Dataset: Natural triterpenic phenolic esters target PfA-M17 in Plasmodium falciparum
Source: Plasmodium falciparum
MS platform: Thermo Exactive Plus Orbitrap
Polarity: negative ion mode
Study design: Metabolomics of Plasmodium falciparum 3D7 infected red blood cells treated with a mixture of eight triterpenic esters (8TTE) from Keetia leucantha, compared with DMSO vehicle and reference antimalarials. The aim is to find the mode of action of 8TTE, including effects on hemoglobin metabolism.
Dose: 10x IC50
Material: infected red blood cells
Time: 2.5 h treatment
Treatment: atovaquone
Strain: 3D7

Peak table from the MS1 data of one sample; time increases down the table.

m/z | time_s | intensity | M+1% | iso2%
466.326 | 1078 | 1.1e6 | 28 | -
515.295 | 1078 | 6.2e5 | 31 | -
501.316 | 1078 | 5.7e5 | 31 | -
500.332 | 1078 | 5.5e5 | - | -
458.310 | 1078 | 4.7e5 | - | -
487.337 | 1078 | 4.3e5 | - | -
553.456 | 1078 | 3.7e6 | 35 | 5
282.171 | 1078 | 1.7e6 | 15 | -
541.383 | 1078 | 1.1e6 | 36 | -
511.373 | 1078 | 6.6e5 | 32 | -
458.274 | 1078 | 4.6e5 | - | -
288.171 | 1078 | 4.4e5 | - | -
447.296 | 1078 | 4.3e5 | - | -
328.211 | 1079 | 3.2e6 | 20 | -
288.189 | 1079 | 6.9e5 | - | -
442.279 | 1079 | 3.9e5 | - | -
466.290 | 1080 | 3.8e6 | 26 | 4
471.342 | 1080 | 2.9e6 | 27 | 5
255.123 | 1080 | 2.1e6 | 15 | -
511.336 | 1080 | 1.8e6 | 29 | -
522.352 | 1080 | 1.0e6 | 30 | -
356.243 | 1080 | 9.2e5 | 19 | -
340.248 | 1080 | 8.1e5 | 17 | -
597.409 | 1080 | 6.4e5 | 36 | -
541.347 | 1080 | 2.8e6 | 28 | -
485.285 | 1080 | 2.3e6 | 27 | -
457.326 | 1081 | 1.1e6 | - | -
264.136 | 1081 | 9.8e5 | 15 | 33
489.316 | 1081 | 5.4e5 | - | -
487.300 | 1081 | 4.8e5 | - | -
388.269 | 1081 | 4.3e5 | - | -
387.285 | 1081 | 3.9e5 | - | -
565.456 | 1081 | 2.4e6 | 38 | 6
368.242 | 1081 | 5.6e5 | 22 | -
275.185 | 1081 | 4.2e5 | - | -
452.311 | 1082 | 5.3e5 | - | -
301.175 | 1083 | 4.7e5 | - | -
351.264 | 1084 | 2.0e6 | 21 | -
492.415 | 1084 | 4.2e5 | - | -
298.273 | 1084 | 3.8e5 | - | -
525.425 | 1085 | 8.6e5 | 24 | -
584.535 | 1085 | 4.8e5 | 37 | -
253.191 | 1085 | 2.0e6 | 16 | -
512.441 | 1085 | 4.3e5 | - | -
507.342 | 1086 | 2.1e6 | 30 | -
300.180 | 1086 | 2.8e6 | 17 | -
450.296 | 1086 | 2.5e6 | 24 | -
469.290 | 1086 | 2.3e6 | 26 | -
287.196 | 1086 | 2.0e6 | 15 | -
332.169 | 1086 | 1.3e6 | - | -
539.332 | 1086 | 1.0e6 | 28 | -
465.295 | 1086 | 8.1e5 | 27 | -
480.342 | 1086 | 7.8e5 | 27 | -
513.353 | 1086 | 7.1e5 | 30 | -
459.306 | 1086 | 7.1e5 | - | -
454.325 | 1086 | 6.9e5 | 33 | -
578.415 | 1086 | 6.1e5 | 38 | -
343.222 | 1086 | 5.2e5 | - | -
511.409 | 1087 | 4.1e6 | 28 | -
473.321 | 1087 | 3.0e6 | 26 | 4
525.352 | 1087 | 2.5e6 | 28 | -
499.301 | 1087 | 1.7e6 | 27 | -
261.169 | 1087 | 9.7e5 | 13 | -
262.120 | 1087 | 8.3e5 | 19 | 30
331.172 | 1087 | 6.0e5 | - | -
386.253 | 1087 | 5.8e5 | 24 | -
556.357 | 1087 | 5.7e5 | 27 | -
436.218 | 1087 | 4.3e5 | - | -
512.321 | 1087 | 3.8e5 | - | -
540.363 | 1087 | 1.9e6 | 31 | -
424.089 | 1087 | 1.3e6 | 21 | -
585.410 | 1087 | 6.7e5 | 39 | -
400.232 | 1087 | 6.2e5 | - | -
475.277 | 1088 | 3.7e6 | 26 | 4
443.311 | 1088 | 1.9e6 | 25 | -
308.147 | 1088 | 1.5e6 | 16 | -
256.227 | 1088 | 7.6e5 | - | -
413.356 | 1088 | 6.2e5 | - | -
497.321 | 1088 | 6.0e5 | 24 | -
553.347 | 1088 | 5.3e5 | 33 | -
526.347 | 1088 | 4.4e5 | - | -
471.305 | 1089 | 3.2e6 | 25 | 5
523.337 | 1089 | 2.2e6 | 30 | -
299.269 | 1089 | 1.8e6 | 19 | -
484.337 | 1089 | 1.8e6 | 29 | -
526.420 | 1089 | 1.2e6 | 30 | -
524.368 | 1089 | 6.6e5 | 37 | -
472.289 | 1089 | 6.0e5 | 26 | -
288.161 | 1089 | 4.7e5 | - | -
482.358 | 1089 | 4.4e5 | - | -
636.493 | 1089 | 4.1e5 | 40 | -
529.347 | 1089 | 3.8e6 | 29 | 5
317.207 | 1089 | 2.7e6 | 19 | -
543.363 | 1089 | 7.6e5 | 31 | -
537.352 | 1089 | 5.9e5 | 25 | -
481.290 | 1089 | 3.9e5 | - | -
362.217 | 1090 | 6.8e5 | 19 | -
441.296 | 1090 | 5.2e5 | 33 | -
470.321 | 1090 | 1.4e6 | 24 | -
483.306 | 1090 | 6.7e5 | 30 | -
